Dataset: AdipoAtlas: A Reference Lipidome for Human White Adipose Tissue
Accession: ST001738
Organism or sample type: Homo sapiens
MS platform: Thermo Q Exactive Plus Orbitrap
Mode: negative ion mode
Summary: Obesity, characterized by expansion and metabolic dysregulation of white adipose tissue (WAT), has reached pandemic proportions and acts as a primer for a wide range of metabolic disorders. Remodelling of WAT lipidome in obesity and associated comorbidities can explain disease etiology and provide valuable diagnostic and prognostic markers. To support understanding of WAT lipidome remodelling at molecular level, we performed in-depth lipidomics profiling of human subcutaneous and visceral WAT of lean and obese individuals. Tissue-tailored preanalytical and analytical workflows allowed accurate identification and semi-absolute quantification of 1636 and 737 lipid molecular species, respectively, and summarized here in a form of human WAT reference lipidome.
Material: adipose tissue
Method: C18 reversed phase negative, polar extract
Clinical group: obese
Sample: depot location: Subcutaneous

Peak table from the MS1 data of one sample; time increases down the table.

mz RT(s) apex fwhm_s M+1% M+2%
409.191 515 1.2e5 11 30 -
461.201 515 8.2e4 12 - -
349.242 515 1.4e5 9 22 -
545.166 515 1.1e5 12 27 -
413.213 515 8.4e4 13 - -
704.337 515 7.2e4 16 - -
393.213 515 6.7e4 10 - -
415.208 515 6.4e4 11 - -
441.207 515 6.3e4 15 - -
379.158 515 4.6e4 8 - -
568.362 516 1.2e6 15 30 5
158.975 516 1.1e6 4 - -
636.350 516 1.6e5 16 37 -
613.153 516 1.2e5 13 21 -
681.141 516 6.3e4 15 - -
642.396 516 3.7e4 7 49 -
279.233 517 9.6e5 10 17 2
347.220 517 8.8e4 11 - -
134.865 518 1.1e6 17 - -
158.975 518 1.0e6 12 - -
597.176 518 4.3e4 15 - -
749.128 519 4.1e4 17 - -
420.183 519 4.0e4 10 - -
739.443 520 8.8e4 13 - -
675.124 520 3.8e4 16 - -
419.180 521 1.5e5 11 - -
480.310 521 1.4e5 11 26 -
504.442 522 6.0e4 10 40 -
134.865 523 1.1e6 8 - -
740.446 523 4.0e4 13 36 -
262.130 526 3.8e4 8 - -
396.218 527 6.2e5 9 25 4
158.978 530 8.1e5 15 - -
367.264 530 4.0e4 11 - -
134.865 531 1.0e6 4 - -
134.865 534 1.1e6 3 - -
737.427 535 4.3e4 9 51 -
168.836 536 4.0e4 35 - -
248.960 540 1.2e6 262 - -
170.833 540 5.3e4 39 - -
243.953 540 5.0e4 36 - -
134.865 543 1.0e6 17 - -
352.912 544 6.8e4 76 - -
310.931 544 7.4e5 38 - -
134.866 544 4.0e5 12 - -
215.868 546 6.1e4 37 - -
516.442 546 1.9e5 11 33 -
474.380 546 1.1e5 10 28 -
419.180 548 8.6e4 10 30 -
329.249 549 1.9e5 9 23 -
403.264 549 4.5e4 8 - -
354.909 550 3.8e4 58 - -
154.919 550 5.7e4 297 - -
300.902 551 1.5e5 81 - -
305.249 551 9.4e4 10 31 -
498.848 552 4.0e4 72 - -
299.259 552 5.5e4 9 - -
298.887 553 4.7e4 79 - -
164.927 554 2.9e5 466 - -
424.912 554 7.9e4 74 - -
148.950 554 6.6e4 81 - -
313.238 554 3.9e4 11 - -
539.102 555 5.9e4 9 24 69
509.190 556 6.6e4 9 - -
244.888 556 6.2e4 201 - -
443.210 557 9.4e4 9 - -
576.864 559 1.5e5 71 - -
418.337 559 5.1e4 9 - -
304.914 560 2.4e5 81 11 -
288.937 560 1.3e5 77 - -
650.868 560 1.3e5 71 15 -
470.366 560 7.9e4 9 29 -
498.916 560 6.1e4 75 - -
656.885 560 6.0e4 65 - -
385.939 560 4.3e4 75 - -
134.865 560 1.1e6 21 - -
443.349 562 7.4e4 10 - -
718.856 562 6.8e4 39 - -
248.900 562 1.1e5 405 - -
712.839 562 6.8e4 55 - -
426.344 562 3.8e4 7 - -
492.899 563 6.3e4 67 - -
588.837 563 4.4e4 73 - -
560.886 563 5.5e4 65 - -
341.306 564 2.7e5 10 - -
440.889 564 2.4e5 75 - -
644.851 564 9.3e4 70 - -
409.293 564 3.9e4 7 - -
508.876 564 1.8e5 74 - -
536.884 564 5.5e4 75 - -
666.842 564 4.4e4 41 - -
217.865 564 3.9e4 72 - -
356.924 565 6.6e4 76 - -
342.309 566 5.8e4 9 - -
506.861 566 4.7e4 72 - -
405.268 566 1.2e5 9 25 -
468.897 566 7.8e4 81 - -
598.855 566 6.2e4 65 - -
312.875 566 4.7e4 132 - -
604.872 566 4.4e4 62 - -
378.918 568 8.9e5 79 8 -
514.893 568 4.0e5 74 - -
530.867 568 7.5e4 74 - -
566.903 569 5.0e4 57 - -
327.921 569 4.9e4 77 - -
552.367 569 4.6e4 18 - -
438.874 569 4.5e4 78 - -
628.874 569 4.1e4 36 - -
780.826 569 3.9e4 35 - -
400.909 570 6.7e4 80 - -
296.951 570 3.9e4 77 - -
588.898 571 1.4e5 74 - -
376.904 571 5.7e4 68 - -
363.942 571 4.2e4 59 - -
226.966 571 4.5e5 88 5 -
294.953 571 2.6e5 70 - -
464.315 571 1.3e5 11 - -
566.834 571 3.9e4 46 - -
656.825 571 3.7e4 39 - -
134.865 572 1.0e6 9 - -
306.919 572 2.9e5 86 6 -
395.909 572 5.7e4 74 - -
239.949 572 4.3e4 76 - -
284.925 572 4.5e4 75 - -
178.978 573 6.0e5 24 - -
442.894 573 1.3e5 76 - -
504.865 573 1.2e5 73 - -
370.887 573 7.0e4 77 - -
396.891 573 6.1e4 76 - -
310.931 573 8.2e5 30 6 -
362.941 573 3.0e5 76 - -
582.881 573 2.4e5 73 - -
374.907 573 1.8e5 77 - -
232.915 573 1.5e5 396 - -
578.869 573 7.0e4 74 - -
227.967 573 6.4e4 85 - -
228.963 574 6.8e4 79 - -
510.881 574 9.6e4 75 - -
402.885 574 5.9e4 76 - -
430.860 574 4.0e4 35 - -
640.839 575 4.7e4 68 - -
108.935 575 1.8e5 384 - -
368.890 576 2.0e5 77 8 -
430.928 576 9.7e4 74 - -
333.938 576 7.6e4 79 - -
225.897 576 4.9e4 76 - -
572.852 576 8.4e4 72 - -
173.926 576 6.9e4 75 - -
197.963 576 6.0e4 81 - -
447.909 576 4.4e4 77 - -
316.948 577 1.0e6 178 7 -
451.343 577 3.7e5 10 28 5
436.877 577 1.3e5 75 - -
302.899 577 6.2e4 79 - -
515.897 577 4.2e4 71 - -
519.330 577 3.7e4 9 - -
401.925 577 5.4e4 67 - -
444.891 577 4.5e4 76 - -
216.937 578 6.8e4 77 - -
446.906 578 5.0e5 76 - -
452.923 579 3.9e5 76 - -
520.910 579 2.3e5 75 13 -
265.951 579 5.2e4 78 - -
364.938 579 5.2e4 74 - -
463.896 579 3.7e4 73 - -
243.947 579 6.6e4 90 - -
256.955 581 8.5e4 72 - -
228.903 581 4.6e4 78 - -
372.901 582 1.5e5 78 - -
240.929 582 9.0e4 89 - -
520.850 582 6.3e4 75 - -
469.913 582 3.9e4 65 - -
364.878 582 3.9e4 67 - -
308.916 583 9.8e4 83 - -
462.880 583 7.1e4 77 - -
259.934 583 5.7e4 80 - -
172.958 583 4.8e4 7 - -
296.890 584 6.5e4 81 - -
305.249 585 7.1e4 10 - -
134.865 587 1.2e6 16 - -
167.837 589 5.9e4 37 - -
169.833 589 5.0e4 41 - -
407.317 590 8.9e5 10 26 -
372.312 590 5.4e4 8 - -
331.264 590 2.7e5 11 - -
543.292 590 2.2e5 9 30 -
476.307 590 6.3e4 10 - -
679.266 591 7.3e4 9 - -
533.263 591 4.6e4 11 - -
605.262 591 4.0e4 10 - -
741.237 591 3.7e4 9 - -
673.250 591 4.6e4 10 44 -
422.249 591 3.8e4 9 - -
612.282 591 3.7e4 9 - -
475.304 592 2.3e5 10 - -
294.953 592 2.0e5 13 - -
332.268 592 6.1e4 11 - -
139.040 592 5.6e4 10 - -
421.245 593 1.7e5 10 - -
611.279 593 1.0e5 11 - -
519.144 593 6.6e4 10 - -
521.141 593 4.2e4 11 - -
294.103 593 5.8e4 10 - -
158.975 599 1.2e6 4 - -
467.338 599 1.8e5 9 - -
417.207 599 6.6e4 9 23 -
651.124 599 4.2e4 10 - -
499.364 599 4.1e4 10 33 -
323.220 600 6.1e4 8 - -
256.874 600 3.8e4 11 - -
589.153 601 1.2e5 10 26 -
389.213 601 8.2e4 9 21 -
374.132 601 4.3e4 10 - -
384.161 601 1.0e5 10 - -
468.341 601 4.8e4 9 - -
725.128 601 4.3e4 9 - -
146.961 602 1.9e5 901 - -
521.166 602 9.3e4 9 29 -
594.396 602 6.8e4 6 41 -
657.141 602 6.8e4 9 - -
573.176 602 4.6e4 9 - -
437.201 602 7.5e4 10 34 -
355.158 602 5.5e4 9 - -
505.188 602 3.8e4 11 - -
160.935 603 1.8e5 395 - -
255.233 603 4.2e5 13 19 -
453.178 603 1.0e5 9 24 -
437.240 604 1.5e5 9 24 10
294.953 604 1.3e5 2 - -
385.191 604 9.5e4 7 - -
369.213 604 5.0e4 8 - -
313.078 605 7.1e4 10 - -
294.953 605 1.4e5 11 - -
488.375 605 9.1e4 5 - -
117.019 605 7.3e4 24 - -
100.933 606 8.2e5 12 - -
602.373 607 7.2e5 12 36 7
556.383 607 4.4e5 12 34 7
488.414 607 1.5e5 7 - -
160.974 607 7.5e4 21 - -
532.422 607 5.2e4 6 - -
600.378 607 4.1e4 11 - -
116.928 607 3.9e5 5 - -
488.413 607 9.3e4 6 - -
239.060 607 4.3e4 11 - -
894.777 609 8.3e4 9 30 -
525.312 609 5.1e4 12 - -
489.417 609 4.0e4 7 - -
506.360 609 3.9e4 9 - -
159.975 610 2.0e5 28 - -
560.326 610 6.0e4 8 - -
909.746 610 3.9e4 8 - -
128.959 610 3.8e4 31 - -
116.928 611 4.8e5 15 - -
468.386 611 4.0e5 10 - -
231.931 611 2.0e5 22 10 -
101.934 611 1.2e5 24 - -
159.939 611 8.1e4 17 - -
122.101 611 7.2e4 9 - -
558.359 611 6.3e4 13 42 -
647.430 611 6.1e4 10 25 -
938.699 611 4.5e4 7 - -
630.327 611 3.9e4 10 - -
541.164 611 3.7e4 15 - -
892.777 611 3.7e4 8 - -
100.933 611 8.4e5 5 - -
893.773 611 1.3e5 9 - -
467.390 611 9.6e4 10 - -
400.148 611 7.0e4 11 - -
485.211 611 6.9e4 13 - -
480.198 611 6.2e4 13 - -
531.382 611 6.0e4 7 - -
429.179 611 4.6e4 15 - -
689.173 611 4.4e4 12 - -
503.367 611 4.0e4 7 - -
350.239 611 3.8e4 10 - -
411.206 612 3.0e5 13 30 -
417.223 612 1.5e5 10 23 -
724.646 612 1.4e5 8 55 -
504.363 612 1.3e5 8 41 -
327.254 612 1.3e5 11 23 -
553.198 612 9.8e4 10 - -
187.942 612 9.5e4 12 - -
156.981 612 9.2e4 25 - -
379.147 612 6.1e4 8 - -
540.357 612 4.7e4 10 - -
102.932 612 4.1e4 13 - -
488.414 612 1.5e5 4 - -
395.229 612 1.5e5 11 25 -
469.390 612 1.1e5 10 20 -
293.176 612 8.5e4 26 - -
204.124 612 5.1e4 26 - -
851.419 612 5.0e4 11 - -
488.419 612 4.6e4 4 56 -
488.425 612 3.8e4 2 - -
794.609 612 3.7e4 9 - -
100.933 613 8.3e5 9 - -
547.181 613 2.1e5 14 28 -
615.169 613 1.6e5 18 25 -
463.216 613 1.3e5 15 37 -
646.427 613 1.3e5 9 - -
415.228 613 1.0e5 10 - -
536.374 613 7.4e4 9 35 25
443.223 613 6.9e4 17 - -
599.191 613 6.6e4 16 33 -
468.182 613 5.9e4 8 - -
226.918 613 4.9e4 30 - -
391.174 613 4.5e4 9 - -
587.313 613 4.3e4 12 - -
479.194 613 2.5e5 13 - -
349.236 613 1.4e5 13 - -
381.174 613 8.7e4 12 - -
283.255 613 7.8e4 8 - -
783.431 613 4.7e4 10 65 -
131.035 613 4.5e4 38 - -
445.373 614 9.6e4 9 - -
389.176 614 6.4e4 11 - -
136.863 614 7.7e5 426 - -
531.204 614 6.4e4 11 - -
299.259 614 4.7e4 13 - -
160.935 615 2.7e5 15 - -
621.186 615 6.5e4 13 - -
444.369 616 3.9e5 9 - -
434.341 616 8.3e4 8 27 37
683.156 617 7.0e4 18 - -
440.374 617 6.7e4 8 43 -
410.177 620 1.0e5 8 19 -
677.139 621 3.9e4 10 - -
751.143 621 4.4e4 22 - -
497.308 624 1.2e5 9 29 -
525.303 624 3.7e4 9 - -
158.978 626 6.5e5 21 - -
244.888 626 6.1e4 162 - -
235.926 629 8.7e4 111 - -
232.915 639 1.8e5 115 - -
505.332 641 5.0e4 9 - -
178.978 644 5.0e5 95 - -
443.293 644 4.3e4 9 - -
408.320 644 3.8e4 10 - -
465.304 646 5.4e5 9 - -
451.343 646 6.0e4 20 - -
539.359 646 5.8e4 8 35 -
407.317 646 1.4e5 10 - -
533.292 646 9.7e4 10 29 -
168.836 647 3.7e4 86 - -
466.308 648 1.4e5 10 - -
425.306 650 1.1e5 10 - -
947.589 650 7.2e4 8 - -
948.592 652 4.9e4 6 - -
459.327 653 1.4e5 10 32 -
383.317 653 4.7e4 8 - -
574.849 654 4.2e4 19 - -
323.909 654 3.7e4 87 - -
310.931 658 8.5e5 44 - -
530.867 658 9.2e4 105 - -
363.942 660 5.6e4 91 - -
215.868 660 5.1e4 85 - -
440.889 661 2.3e5 106 - -
191.946 661 1.2e5 117 - -
228.963 661 7.4e4 93 - -
192.929 661 4.9e4 110 - -
239.949 661 4.9e4 85 - -
645.368 661 4.5e4 10 57 -
493.354 661 2.7e5 10 28 -
170.833 661 5.2e4 86 - -
566.834 661 4.4e4 84 - -
173.926 662 5.7e4 108 - -
300.902 663 1.6e5 112 - -
310.931 664 8.6e5 16 - -
396.891 664 6.6e4 106 - -
225.897 667 4.8e4 84 - -
539.359 668 8.8e4 10 - -
502.411 671 1.0e5 10 - -
134.865 673 1.2e6 32 - -
401.925 675 5.7e4 107 - -
436.877 676 1.6e5 106 - -
364.878 677 4.3e4 110 - -
310.931 680 8.5e5 5 - -
256.955 680 7.7e4 104 - -
236.759 680 4.9e4 61 - -
243.953 681 4.6e4 71 - -
295.954 681 4.4e4 59 - -
134.866 681 4.0e5 9 - -
512.878 683 4.9e4 79 - -
288.937 684 1.2e5 109 - -
989.600 684 4.9e4 8 68 -
442.894 684 1.7e5 109 - -
572.852 684 1.0e5 104 - -
479.320 684 9.1e4 10 33 -
500.853 685 3.8e4 86 - -
310.931 685 8.2e5 4 - -
243.947 686 8.3e4 112 - -
509.330 686 6.8e4 10 30 -
356.924 686 7.4e4 107 - -
216.937 686 7.3e4 93 - -
395.908 688 5.8e4 106 - -
430.860 688 3.9e4 73 - -
310.931 689 8.6e5 4 - -
230.766 689 1.6e5 62 - -
234.761 691 1.3e5 70 - -
